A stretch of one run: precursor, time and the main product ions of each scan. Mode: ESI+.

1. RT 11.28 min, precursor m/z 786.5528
m/z,RelativeIntensity
86.094,23
122.095,327
124.086,999
125.089,70
146.980,60
164.009,30
184.072,242
355.196,32
495.273,54
496.272,37
551.329,207
552.331,77
577.514,64
578.529,38
599.507,53
600.509,61
607.393,356
608.396,125
609.406,67
645.479,44
663.452,461
664.457,175
665.466,72
723.499,112
724.498,80
743.448,29
782.573,116
783.574,139

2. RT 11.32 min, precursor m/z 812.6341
m/z,RelativeIntensity
80.947,52
146.982,99
181.080,49
184.071,999
185.081,43
355.064,45
368.204,40
603.530,44
685.448,54
749.514,38
750.495,46
751.535,46
808.473,48
808.588,38
809.480,73
809.579,73
809.658,39
810.493,40
810.597,138

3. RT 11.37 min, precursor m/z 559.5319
m/z,RelativeIntensity
80.949,669
181.086,767
216.925,582
251.137,679
283.118,650
343.231,640
501.394,767
519.279,621
557.302,999

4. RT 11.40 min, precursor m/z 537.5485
m/z,RelativeIntensity
123.045,71
135.004,72
177.086,61
191.068,55
235.129,83
237.110,56
251.125,65
256.260,48
281.293,169
282.278,999
283.283,183
291.120,60
299.307,135
305.000,53
311.146,56
311.301,48
423.193,53
535.323,56

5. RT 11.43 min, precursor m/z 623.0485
m/z,RelativeIntensity
211.092,151
216.913,142
237.109,223
291.154,191
295.107,186
295.145,181
331.953,163
352.173,181
393.972,300
413.984,158
437.226,144
457.986,200
477.991,283
540.005,999
561.520,137

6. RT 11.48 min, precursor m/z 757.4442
m/z,RelativeIntensity
184.073,999
185.083,87
399.176,32
573.496,38
641.513,322
642.510,177
696.505,32
697.482,46
714.974,43

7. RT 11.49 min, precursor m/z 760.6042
m/z,RelativeIntensity
82.943,33
125.043,26
146.981,58
184.073,999
185.076,60
207.098,24
211.098,32
445.278,27
615.491,40
641.515,226
642.516,82

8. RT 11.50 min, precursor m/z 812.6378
m/z,RelativeIntensity
125.002,57
146.979,88
184.073,999
185.075,114
216.922,83
218.922,62
285.128,62
451.223,55
524.367,75
625.514,120
626.527,74
641.513,101
642.518,66
749.508,55
808.487,53
808.581,104
809.485,77
809.585,74
810.619,141
812.628,84

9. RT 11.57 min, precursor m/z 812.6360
m/z,RelativeIntensity
86.097,52
107.967,49
184.073,999
185.077,63
211.093,39
241.105,52
337.168,44
439.230,41
605.565,47
625.512,50
627.539,60
641.517,169
642.509,73
649.319,39
749.530,37
808.591,128
809.494,42
809.578,47
809.666,38
810.490,37
810.569,66

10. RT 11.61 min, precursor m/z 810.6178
m/z,RelativeIntensity
64.977,51
184.072,999
185.077,75
223.093,62
226.954,67
625.515,100
626.516,87
749.507,98
752.539,51
808.476,121
808.581,238

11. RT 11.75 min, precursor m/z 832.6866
m/z,RelativeIntensity
146.981,457
184.071,529
263.119,464
271.110,503
329.161,431
448.191,392
649.516,646
650.512,666
651.524,908
773.509,562
774.512,653
775.524,999
777.532,437

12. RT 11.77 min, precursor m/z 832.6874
m/z,RelativeIntensity
146.983,252
203.030,252
454.907,324
629.554,401
649.525,470
650.522,295
651.536,999
652.528,256
774.511,363
775.507,367
776.523,444
777.538,269

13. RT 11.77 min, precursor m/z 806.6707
m/z,RelativeIntensity
146.981,161
184.072,999
252.266,184
264.267,234
630.618,232
749.506,273

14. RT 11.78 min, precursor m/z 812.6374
m/z,RelativeIntensity
86.097,175
125.000,67
184.073,999
185.076,82
195.097,66
216.923,59
218.928,54
264.268,59
343.215,69
381.180,79
625.520,163
630.618,55
808.579,82
808.652,129
809.668,84
810.590,155

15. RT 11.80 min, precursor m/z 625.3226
m/z,RelativeIntensity
123.041,114
132.987,74
291.944,50
321.142,42
339.195,39
393.969,99
405.181,46
476.000,52
540.007,175
541.013,44
558.015,64
622.029,999
622.377,41
623.039,310
623.359,44
623.519,98

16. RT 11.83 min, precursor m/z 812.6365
m/z,RelativeIntensity
86.096,61
184.073,999
185.080,126
226.954,72
264.268,91
395.202,55
443.310,54
524.400,57
647.247,55
749.507,85
808.587,104
808.646,105
809.600,67

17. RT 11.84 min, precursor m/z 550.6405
m/z,RelativeIntensity
121.062,999
121.926,651
123.081,577
164.080,688
205.044,669
235.130,779
266.288,908
279.114,596
281.141,669
489.266,623
547.502,532

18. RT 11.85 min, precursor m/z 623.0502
m/z,RelativeIntensity
80.947,187
123.040,248
132.989,200
179.070,218
216.926,205
279.164,157
323.151,266
337.160,189
351.004,200
387.211,152
393.973,320
415.972,173
475.994,189
540.004,999
558.014,181
620.397,229

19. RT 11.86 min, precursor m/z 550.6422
m/z,RelativeIntensity
80.948,565
237.113,485
266.274,377
281.047,439
284.299,445
347.091,325
435.230,582
449.183,428
488.415,497
547.347,999

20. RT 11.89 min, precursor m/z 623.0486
m/z,RelativeIntensity
193.087,208
209.077,164
235.130,98
336.986,98
393.972,131
413.972,132
415.970,116
455.989,160
475.995,333
477.991,275
540.003,999
540.995,175
558.006,162
620.439,100
621.325,93

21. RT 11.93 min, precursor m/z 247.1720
m/z,RelativeIntensity
66.035,87
83.059,64
94.049,42
107.059,203
124.087,999
125.091,52
148.084,148
165.110,48

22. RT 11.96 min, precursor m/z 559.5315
m/z,RelativeIntensity
123.041,999
137.016,309
158.963,290
209.075,323
237.114,565
259.082,343
415.363,299
557.295,410

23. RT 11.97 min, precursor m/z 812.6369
m/z,RelativeIntensity
146.981,52
184.074,999
185.077,108
186.078,52
189.091,41
625.519,115
627.547,55
751.514,37
808.574,47
809.502,88
809.588,69
809.730,46
810.397,51
810.616,58

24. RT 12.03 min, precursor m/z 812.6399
m/z,RelativeIntensity
135.120,18
146.983,49
184.072,999
185.078,43
216.922,80
226.949,18
373.214,17
381.184,27
560.516,18
604.548,24
625.521,44
626.520,16
750.509,34
751.520,41
757.555,22
769.492,20
808.499,32
808.579,92
809.504,69
809.580,54
809.661,22
809.805,21
810.500,17
810.599,109

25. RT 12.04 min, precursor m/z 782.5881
m/z,RelativeIntensity
86.097,113
107.967,45
120.966,44
122.100,30
146.981,936
150.061,32
164.009,106
184.073,999
441.234,45
467.253,34
575.506,59
577.523,265
578.524,80
579.515,39
599.504,482
600.425,28
600.506,301
601.503,45
623.506,29
624.538,38
645.484,90
646.492,64
711.530,34
723.492,730
724.501,255
725.508,61
743.453,65
744.466,33

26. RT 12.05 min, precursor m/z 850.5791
m/z,RelativeIntensity
90.977,94
146.980,123
184.070,171
191.035,66
200.952,76
216.921,60
226.949,79
256.822,60
599.497,90
617.503,83
723.492,348
724.499,134
726.515,53
782.572,999
783.570,357
784.584,58

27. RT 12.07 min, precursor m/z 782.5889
m/z,RelativeIntensity
86.096,136
120.966,48
146.981,775
164.007,132
184.072,999
185.075,99
186.081,30
209.081,29
265.253,44
441.238,33
577.521,378
578.517,115
579.538,30
599.503,696
600.506,308
601.508,41
623.508,44
645.487,183
646.485,41
722.542,34
723.495,640
724.498,298
725.498,105
726.501,30
743.466,109
744.462,39
780.513,35
780.559,36

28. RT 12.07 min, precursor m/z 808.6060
m/z,RelativeIntensity
86.096,31
124.999,25
146.982,67
184.072,999
185.075,65
186.077,11
216.924,16
253.098,11
603.533,17
625.521,34
625.582,13
626.524,12
672.497,19
748.567,16
749.504,48
750.519,42
751.514,19
769.475,13
805.633,12

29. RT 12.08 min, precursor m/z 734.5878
m/z,RelativeIntensity
80.948,51
184.045,40
184.073,999
185.078,139
216.923,53
226.955,44
311.155,38
617.508,50

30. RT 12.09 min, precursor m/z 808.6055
m/z,RelativeIntensity
86.097,16
146.981,42
184.073,999
185.076,44
552.240,13
624.573,14
625.521,34
626.524,23
626.579,15
671.514,12
748.566,15
749.510,40
750.514,16
769.486,12

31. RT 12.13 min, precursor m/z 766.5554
m/z,RelativeIntensity
85.102,36
91.054,36
95.085,72
109.102,41
133.102,45
145.101,26
146.981,38
159.115,37
184.073,775
185.076,97
186.075,91
226.950,171
239.235,34
313.271,39
354.277,47
362.926,31
385.276,37
430.906,28
584.532,33
623.503,999
624.508,484
625.512,101
626.515,37
705.480,29
707.497,78
708.510,50
762.594,69
764.521,53

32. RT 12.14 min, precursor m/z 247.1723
m/z,RelativeIntensity
66.034,13
83.060,73
107.060,118
124.086,999
125.089,64
148.087,137
149.090,21
165.113,37

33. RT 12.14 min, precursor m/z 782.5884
m/z,RelativeIntensity
86.096,106
146.981,647
147.982,18
184.073,999
185.074,28
226.949,37
310.931,17
361.274,20
467.256,23
577.519,248
578.521,100
579.524,23
598.553,51
599.504,609
600.505,202
601.509,52
645.481,33
646.493,27
652.467,26
653.469,23
711.544,33
722.546,100
723.494,706
724.499,329
725.505,86
726.504,24
743.467,21
780.559,19

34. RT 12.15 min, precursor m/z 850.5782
m/z,RelativeIntensity
146.981,118
184.073,44
226.952,130
362.926,33
430.911,64
447.907,25
472.906,28
498.903,36
577.518,37
582.884,41
583.882,24
599.500,123
600.511,59
601.508,22
652.477,24
711.537,68
712.547,27
713.555,30
722.555,42
723.493,297
724.495,99
726.516,23
780.534,22
781.625,100
782.572,999
783.572,505
784.576,149
785.570,38

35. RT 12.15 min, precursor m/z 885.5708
m/z,RelativeIntensity
200.950,45
226.951,221
283.019,999
284.035,50
286.992,38
305.980,71
317.065,49
341.304,34
362.924,62
404.917,50
420.889,60
430.911,36
566.480,48
603.531,171
604.535,44
625.509,71
627.528,116
629.549,75
643.526,54
761.537,58
782.573,78
816.591,54
818.608,39
821.654,132
823.682,43
881.525,47
882.515,70
883.510,70

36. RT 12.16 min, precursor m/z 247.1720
m/z,RelativeIntensity
66.033,36
83.060,67
107.059,103
124.086,999
125.089,62
148.086,177
149.088,11
165.112,42
189.111,10

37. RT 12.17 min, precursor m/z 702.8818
m/z,RelativeIntensity
90.976,45
158.963,144
160.967,15
184.072,197
226.951,999
227.953,64
228.956,15
289.918,16
294.859,13
294.939,55
362.926,246
430.914,79
498.898,23

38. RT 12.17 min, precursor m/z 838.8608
m/z,RelativeIntensity
86.096,185
146.980,397
158.960,146
184.073,635
216.918,132
226.952,999
294.939,279
362.927,854
430.913,958
498.896,218
566.889,146
651.529,225
652.542,274
652.608,158
653.597,123
654.622,135
775.525,209
776.536,264
776.592,461
777.528,155
777.603,245
778.607,425
782.559,170
834.597,176
835.599,549
835.667,664
836.610,360
836.665,246

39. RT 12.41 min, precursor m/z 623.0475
m/z,RelativeIntensity
331.953,69
351.958,92
393.968,142
413.978,105
415.973,125
455.986,140
475.992,114
477.989,470
540.006,999
541.007,122
558.015,278

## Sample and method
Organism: Homo sapiens
Acquired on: maXis
Material: blood serum
Clinical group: inflammatory bowel disease
Study: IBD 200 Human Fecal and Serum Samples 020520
